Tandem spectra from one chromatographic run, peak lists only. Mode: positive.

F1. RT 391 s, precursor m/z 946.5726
851.4971 14
768.5007 16
757.4724 11
756.4711 44
755.4687 100
739.4167 16
738.4114 38
654.3754 12
653.3668 40
631.4272 17
484.3168 9
441.2509 13
440.2499 43
381.2479 11
355.1967 28
341.2034 16
282.1813 12
270.1463 10

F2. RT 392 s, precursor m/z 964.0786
852.5035 6
851.5007 10
792.4866 11
791.4850 45
790.4819 100
769.4979 9
768.5003 20
739.4190 13
738.4142 33
654.3648 8
653.3630 27
568.3129 6
441.2486 9
440.2492 38
374.2345 5
356.2094 5
355.1972 27
270.1438 7

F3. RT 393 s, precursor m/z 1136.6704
1136.6732 11
1033.6077 7
939.5369 6
852.5012 11
851.4979 22
740.4246 12
739.4161 35
738.4158 100
655.3779 5
654.3625 24
653.3596 52
569.3056 8
568.3133 11
441.2479 20
440.2495 99
356.1940 8
355.1988 54
270.1418 10

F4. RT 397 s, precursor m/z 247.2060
189.1179 3
164.1130 5
163.1148 40
149.1007 2
136.0902 8
135.0840 51
124.0942 8
121.0694 5
108.0571 2
107.0541 100

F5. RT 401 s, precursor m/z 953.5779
938.5312 5
852.5034 5
851.5008 11
771.4893 10
770.4855 45
769.4824 100
739.4180 11
738.4155 29
654.3646 7
653.3634 23
652.3660 5
523.3239 6
441.2515 6
440.2498 27
395.2649 5
375.2217 5
355.1963 15
282.1808 7

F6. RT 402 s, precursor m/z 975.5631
975.5671 100
973.0638 6
972.5558 6
939.5242 5
851.5036 7
807.4339 9
792.4729 17
791.4666 34
770.4855 6
769.4849 8
739.4174 9
738.4105 15
653.3549 6
498.2891 5
497.2880 10
440.2496 13
355.1986 8
270.1441 5

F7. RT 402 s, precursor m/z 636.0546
441.2521 10
440.2482 34
395.2664 17
392.1723 12
384.2234 12
356.1985 17
355.1964 81
327.2037 9
299.1714 28
283.1848 9
282.1799 61
271.1504 13
270.1442 100
242.1500 12
214.1210 9
209.1181 11
199.1089 55
197.1299 20

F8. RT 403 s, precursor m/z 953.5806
852.5040 6
851.4988 13
771.4874 13
770.4844 43
769.4821 100
739.4167 13
738.4150 38
654.3640 10
653.3626 28
652.3663 6
568.3070 5
523.3223 9
441.2532 9
440.2499 36
395.2640 11
375.2226 6
355.1960 22
282.1816 11

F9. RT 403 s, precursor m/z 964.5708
852.5038 7
851.5008 12
793.4716 13
792.4713 48
791.4650 100
770.4868 6
769.4825 14
739.4260 10
738.4152 30
654.3671 7
653.3611 21
568.3069 5
441.2554 9
440.2487 31
375.2220 5
355.1959 20
282.1812 5
270.1461 8

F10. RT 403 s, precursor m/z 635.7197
440.2484 31
392.1754 27
384.2166 25
356.1992 24
355.1942 80
327.1859 18
307.1904 21
299.1698 48
291.1931 20
282.1822 63
271.1504 19
270.1444 100
214.1198 20
209.1192 48
199.1099 99
197.1269 45
184.0735 34
169.1385 25

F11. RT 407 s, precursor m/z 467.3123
467.3106 100
465.2945 9
465.2511 12
453.3737 6
449.2884 7
352.3582 6
339.2344 12
338.2342 8
330.0774 8
293.1768 6
233.1136 9
203.1368 6
201.1675 8
184.0725 9
157.1036 6
151.1146 7
149.0595 8
125.0990 6

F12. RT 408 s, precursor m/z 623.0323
623.0312 99
559.0170 6
558.0133 33
541.0093 11
540.0063 100
477.9889 41
475.9921 23
457.9786 6
455.9864 20
415.9724 16
413.9763 15
393.9707 22
353.9558 5
351.9604 9
333.9477 5
331.9531 12
289.9421 4
287.9459 5

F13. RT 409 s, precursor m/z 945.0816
922.5349 10
851.5063 10
771.4791 8
770.4882 30
769.4844 100
739.4111 9
738.4184 26
653.3619 31
499.3054 13
487.2961 10
482.3008 9
481.2760 9
465.2988 9
440.2534 26
395.2601 11
357.1710 11
355.1976 17
282.1801 16

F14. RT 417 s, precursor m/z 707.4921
707.4915 100
705.4608 2
545.3860 2
449.2546 2
333.1821 2
291.1920 2
285.3300 2
284.3330 4
282.2802 2
277.1688 2
276.2175 2
261.1419 4
235.1302 2
203.1089 2
184.0795 3
161.0953 2
124.1177 2
95.0922 2

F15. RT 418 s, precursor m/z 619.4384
619.4395 100
558.0165 13
541.0075 3
540.0063 35
478.9892 2
477.9887 15
475.9937 9
457.9846 2
455.9857 7
415.9720 5
413.9761 5
393.9698 7
351.9589 3
331.9556 4
309.9515 1
291.9403 2
289.9457 2
287.9491 2

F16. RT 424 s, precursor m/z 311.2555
311.2547 100
292.2241 5
277.2157 11
270.1775 4
252.1451 4
226.1070 4
198.0026 4
194.0788 4
179.1432 7
162.1463 4
153.1280 4
130.0951 6
124.1275 4
115.0542 4
113.0609 4
111.0874 5
109.1016 8
95.0546 5

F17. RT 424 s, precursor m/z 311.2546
311.2563 100
303.1774 10
292.2811 8
264.1456 5
220.1437 6
219.0666 6
210.0748 6
207.1429 5
203.1145 8
171.1145 5
166.1288 5
161.1311 8
159.1169 8
147.1152 6
121.1047 8
111.0878 7
107.0520 7
103.0613 6

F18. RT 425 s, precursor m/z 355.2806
355.2823 32
339.3810 19
338.3773 100
336.3555 2
297.3348 9
296.3322 36
282.3159 4
100.1182 4

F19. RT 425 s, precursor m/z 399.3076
399.3068 100
397.2797 6
340.3567 5
311.2946 9
299.3044 7
298.2656 5
269.0908 6
268.0616 5
267.1671 5
250.1630 5
210.0863 5
189.1534 5
184.0782 11
140.1140 6
135.1184 6
118.9735 6
105.0719 11
97.0735 6

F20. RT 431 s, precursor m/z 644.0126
641.3942 15
547.3644 13
519.3201 15
487.3394 11
351.2098 19
349.2056 17
333.1979 21
331.1891 33
317.2107 19
279.2273 12
277.1103 18
261.1159 21
248.1378 13
247.1317 100
219.1021 31
207.1030 13
194.0909 12
175.1119 12

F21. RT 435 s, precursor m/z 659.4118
531.2839 26
375.1789 11
373.2333 11
365.1958 13
363.1810 30
293.0975 80
265.1021 21
264.0985 100
248.0940 12
247.1314 49
247.0947 30
246.0841 18
237.1113 20
235.0937 30
207.0981 22
191.1063 11
163.1110 10
150.0302 10

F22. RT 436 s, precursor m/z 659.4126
659.4094 9
641.4011 11
541.3102 8
365.1974 10
364.1830 11
363.1787 33
347.1856 8
333.1970 7
294.0999 10
293.0990 100
265.1027 17
264.0959 82
263.0907 10
247.1327 32
247.0959 27
235.0941 20
207.1018 18
205.0841 15

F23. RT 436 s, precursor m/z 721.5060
721.5071 100
719.5065 5
719.4431 6
631.3862 12
507.3495 6
481.3000 9
465.2746 5
424.3268 6
423.2752 7
361.2426 5
351.2148 6
316.2268 5
273.2188 5
209.1181 6
197.1347 5
184.0733 15
149.1339 5
98.9896 6

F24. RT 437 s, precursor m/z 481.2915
481.2907 100
373.2326 2
357.2288 1
356.2270 14
355.2236 58

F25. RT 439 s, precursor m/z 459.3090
316.2329 25
315.2320 80
245.1526 34
231.1372 12
227.1430 14
219.2121 41
199.1497 12
191.1078 55
185.1342 11
173.0981 16
163.1504 18
149.1350 100
147.1195 17
145.1037 16
135.1204 14
121.1056 10
109.1067 12
107.0895 22

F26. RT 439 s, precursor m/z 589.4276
589.4283 100
429.3787 2
413.3706 2
412.3653 16
411.3608 79

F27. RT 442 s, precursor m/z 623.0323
623.0330 100
558.0156 33
541.0103 12
540.0060 96
477.9901 34
475.9934 23
457.9861 7
455.9864 19
415.9737 15
413.9752 13
393.9694 23
353.9562 6
351.9601 7
331.9532 12
290.9267 6
289.9433 7
287.9502 6
269.9382 5

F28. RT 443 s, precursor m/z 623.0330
623.0319 100
558.0160 27
541.0092 10
540.0065 86
477.9886 33
475.9939 17
457.9844 5
455.9887 13
415.9725 10
413.9756 11
393.9690 16
353.9547 4
351.9594 7
331.9534 9
289.9427 5

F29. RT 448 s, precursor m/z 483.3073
483.3068 100
481.5471 12
481.3340 7
481.2948 19
480.5519 23
465.3291 3
398.2690 2
375.2473 5
358.2505 8
357.2384 51
356.2383 4
356.2140 2
355.2192 15
342.2024 4
226.1373 2
145.0920 3
107.0812 2
95.0935 2

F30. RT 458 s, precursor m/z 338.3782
338.3768 100
336.1933 2
307.1860 2
296.2892 1
241.1282 2
197.0007 2
188.0858 1
184.1315 1
177.0965 2
176.1562 2
175.1010 1
161.0469 2
137.1141 1
135.1145 2
125.0982 2
110.0304 2
95.0908 1

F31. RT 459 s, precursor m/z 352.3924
352.3937 100
350.3761 10
337.1458 8
311.2942 7
311.1462 8
279.1230 6
247.1685 8
245.1910 6
242.2856 7
189.1138 8
186.2187 11
185.1391 8
161.1371 7
154.1197 10
109.1037 7
108.0569 12
97.1055 13
95.0918 6

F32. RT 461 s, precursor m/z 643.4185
643.4166 17
555.3273 13
516.3018 14
515.2983 49
461.2881 18
349.2004 16
347.1800 40
333.2029 18
332.1901 14
331.1867 56
317.2054 24
262.1156 13
261.1109 100
247.1310 56
221.1152 32
219.0999 29
207.1003 34
191.1059 54

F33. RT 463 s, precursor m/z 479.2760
479.2761 100
477.3273 3
374.2499 2
373.2287 1
357.2289 2
356.2264 8
355.2251 40
351.1652 1
256.3080 1
208.0979 1
207.1068 2
193.1210 1
167.0717 1
163.1119 1
149.1359 1
135.1213 2
121.0698 1
107.0934 1

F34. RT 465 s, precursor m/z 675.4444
365.2433 3
364.2215 7
363.2124 20
349.2459 3
335.2157 3
266.1080 3
265.1035 10
252.1255 3
252.0876 9
251.1256 35
251.0891 100
249.1119 9
247.1320 12
245.1452 3
219.0984 23
208.1053 8
207.0991 40
184.0764 4

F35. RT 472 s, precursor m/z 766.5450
766.5443 100
586.4830 1
512.3177 1
184.0742 1

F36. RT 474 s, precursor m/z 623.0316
623.0322 96
558.0159 35
541.0081 13
540.0053 100
478.9839 5
477.9881 41
475.9941 20
457.9815 8
455.9867 21
415.9705 14
413.9739 13
393.9710 22
353.9555 4
351.9580 10
331.9568 11
291.9409 5
289.9419 6
204.9750 4

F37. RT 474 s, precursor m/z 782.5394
782.5387 98
764.5288 21
612.3721 31
583.3679 26
582.3619 30
554.3299 35
404.3134 42
390.2964 57
330.1521 16
321.2597 19
320.2543 64
313.1240 27
312.1183 27
203.0542 80
202.0458 33
201.0381 100
185.0435 25
184.0749 89

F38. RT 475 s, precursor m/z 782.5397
782.5385 51
764.5258 13
612.3730 21
583.3638 14
582.3621 16
554.3315 17
405.3151 10
404.3142 22
391.3035 13
390.2964 34
320.2550 36
313.1284 20
312.1161 14
203.0532 50
202.0447 16
201.0388 66
185.0437 16
184.0755 100

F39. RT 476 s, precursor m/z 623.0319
623.0318 100
558.0164 32
541.0070 11
540.0051 99
478.9912 7
477.9887 39
475.9930 21
457.9845 6
455.9862 22
415.9719 20
413.9746 16
393.9706 23
353.9517 5
351.9608 10
331.9527 12
309.9510 5
291.9376 6
289.9432 7

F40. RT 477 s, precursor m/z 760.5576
598.4942 21
597.4825 9
546.4790 7
335.2123 10
308.2581 18
292.2607 7
290.2455 15
278.2483 8
275.2612 7
275.2392 9
274.2496 15
273.2223 11
272.2592 30
257.2257 10
184.0754 100
156.1058 15
149.1355 7
138.0950 33

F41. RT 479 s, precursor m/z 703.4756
616.3898 31
615.3851 100
597.3765 43
527.2979 70
503.2970 30
486.2969 30
475.2609 32
463.2649 71
446.2589 30
391.2419 35
375.1786 30
351.1768 31
335.2185 45
303.1557 40
247.1321 29
223.1320 53
211.0598 33
209.1167 36

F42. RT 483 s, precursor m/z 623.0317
623.0330 91
620.7073 5
558.0160 31
541.0093 15
540.0067 100
478.9872 5
477.9875 38
475.9924 19
457.9822 6
455.9878 23
415.9719 14
413.9769 15
393.9712 22
351.9584 9
333.9504 5
331.9542 11
291.9412 5
289.9413 7

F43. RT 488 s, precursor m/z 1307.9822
880.6552 3
879.6505 6
470.3302 7
469.3282 22
453.3238 4
452.3210 30
451.3174 100

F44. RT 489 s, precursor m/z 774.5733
594.5070 17
573.4948 23
308.2575 26
292.2596 22
291.2489 19
290.2482 35
286.2735 82
278.2449 24
275.2391 38
274.2527 32
273.2215 33
261.2205 22
257.2232 31
184.0752 83
156.1063 22
145.1055 19
138.0945 100
126.0950 26

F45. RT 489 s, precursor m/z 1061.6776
1061.6804 100
975.5976 10
974.5887 33
973.5887 45
933.5536 14
901.5654 13
827.4989 11
814.4843 9
813.4777 24
755.4626 14
643.3823 11
641.3709 10
629.3625 11
603.3480 8
589.3337 11
503.2608 8
389.2273 8
333.2025 10

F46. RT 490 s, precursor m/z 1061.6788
1061.6818 100
975.5976 10
974.5908 25
973.5916 58
933.5606 9
902.5689 10
901.5652 20
867.5608 9
814.4854 12
813.4747 15
755.4747 16
715.4437 9
643.3794 11
629.3636 10
603.3528 10
589.3324 10
587.3533 10
333.2053 9

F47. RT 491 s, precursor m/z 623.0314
623.0334 96
620.7124 5
558.0186 33
541.0100 10
540.0059 100
477.9905 33
475.9946 21
457.9816 7
455.9875 20
415.9730 14
413.9756 16
393.9704 25
373.9627 5
351.9607 8
331.9528 10
329.9583 5
289.9431 6
287.9475 5

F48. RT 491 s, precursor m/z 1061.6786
1061.6760 100
974.5965 19
973.5908 35
933.5566 13
902.5701 15
901.5665 21
813.4791 14
755.4708 20
741.4643 20
715.4387 16
643.3776 19
629.3640 16
627.3747 12
603.3505 14
589.3351 23
587.3569 14
573.3354 13
333.2062 13

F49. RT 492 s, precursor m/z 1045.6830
1045.6848 100
1043.6727 15
959.6010 7
958.6064 17
957.5948 32
918.5723 8
917.5593 9
886.5761 10
885.5749 17
883.5782 8
867.5591 7
797.4882 8
773.4808 8
771.4680 8
757.4561 8
755.4775 10
713.4686 8
573.4846 8

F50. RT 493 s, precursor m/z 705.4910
618.4051 21
617.4030 65
599.3913 17
576.3569 15
575.3547 57
557.3433 25
488.2719 23
487.2637 96
475.2644 18
464.2692 27
463.2654 100
446.2632 16
391.2457 15
263.1261 21
223.1322 21
211.0583 16
207.1003 21
184.0749 27

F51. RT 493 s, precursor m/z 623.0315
623.0328 90
558.0158 34
541.0082 13
540.0059 100
478.9849 5
477.9892 41
475.9919 24
463.3429 4
457.9798 7
455.9863 21
415.9720 14
413.9770 14
393.9707 25
351.9586 11
331.9518 12
329.9579 4
289.9437 5
287.9482 6

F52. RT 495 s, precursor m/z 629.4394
629.4402 29
627.4239 47
527.3372 35
501.3181 14
347.1742 11
336.2331 11
335.2181 27
317.2063 19
287.1649 15
285.0064 10
259.2043 13
248.1322 22
247.1288 100
223.0901 15
208.1011 9
207.1015 88
205.1236 65
197.0802 26

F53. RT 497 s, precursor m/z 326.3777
326.3758 100
324.3208 12
306.3141 11
298.2294 2
285.3314 4
284.3300 38
284.2945 4
242.2858 2
225.1104 3
219.0544 2
181.1745 2
164.1339 2
120.0967 2
110.1031 3
107.0469 2
96.0619 3

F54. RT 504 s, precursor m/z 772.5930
592.5314 9
575.5225 6
574.5221 12
310.2740 6
301.2943 8
300.2887 41
293.2659 7
292.2632 27
280.2646 10
276.2405 5
275.2373 25
274.2525 24
257.2255 15
247.2437 6
245.2270 5
184.0753 100
145.1037 6
135.1219 5

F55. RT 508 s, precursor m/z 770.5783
590.5136 16
572.5052 23
438.3556 47
421.3489 19
420.3472 76
308.2596 31
300.2883 62
291.2415 19
290.2487 92
282.2798 20
276.2676 25
273.2216 41
261.2231 20
245.2292 19
184.0744 67
156.1054 32
139.0991 19
138.0945 100

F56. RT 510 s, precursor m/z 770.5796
590.5140 22
572.5023 27
438.3582 45
421.3450 27
420.3460 80
402.3386 14
308.2575 28
300.2893 61
291.2373 23
290.2468 100
282.2770 19
278.2458 16
273.2219 43
272.2378 17
245.2263 17
184.0761 69
156.1051 35
138.0958 88

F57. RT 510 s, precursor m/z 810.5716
810.5723 23
793.5651 4
792.5594 7
779.5474 3
778.5394 4
668.4230 7
667.4229 40
666.4186 100
640.4009 5
626.3889 3
384.1620 8
348.2859 5
340.3935 9

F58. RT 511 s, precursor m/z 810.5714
810.5678 20
793.5562 3
792.5598 6
779.5459 3
778.5452 5
668.4221 8
667.4221 37
666.4186 100
641.4038 2
640.4011 4
626.3875 2
384.1611 7
348.2874 5
340.3936 5

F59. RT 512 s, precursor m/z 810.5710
810.5677 23
793.5626 6
792.5692 5
779.5474 2
778.5521 4
668.4230 11
667.4236 34
667.3641 2
666.4197 100
640.4009 4
626.3862 4
385.1619 2
384.1633 6
348.2894 5
341.3969 2
340.3915 15
201.0460 2
184.0724 4

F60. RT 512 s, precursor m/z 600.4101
438.3739 15
420.3424 14
365.3258 9
320.2249 30
319.2252 100
301.2268 10
300.2900 31
296.3378 10
189.0103 10
156.1053 23
143.0858 10
139.1005 13
138.0948 75
136.1223 9
109.0672 8
96.0493 10
95.0923 12
95.0506 9

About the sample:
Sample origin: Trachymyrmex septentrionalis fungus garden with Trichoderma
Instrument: impact
Study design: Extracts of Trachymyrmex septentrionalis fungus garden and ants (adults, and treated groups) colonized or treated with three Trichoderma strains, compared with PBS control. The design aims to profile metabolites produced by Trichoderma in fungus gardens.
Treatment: Trichoderma sp. JKS1884
Material: fungus garden
Extract: dichloromethane-methanol 2:1
Dataset: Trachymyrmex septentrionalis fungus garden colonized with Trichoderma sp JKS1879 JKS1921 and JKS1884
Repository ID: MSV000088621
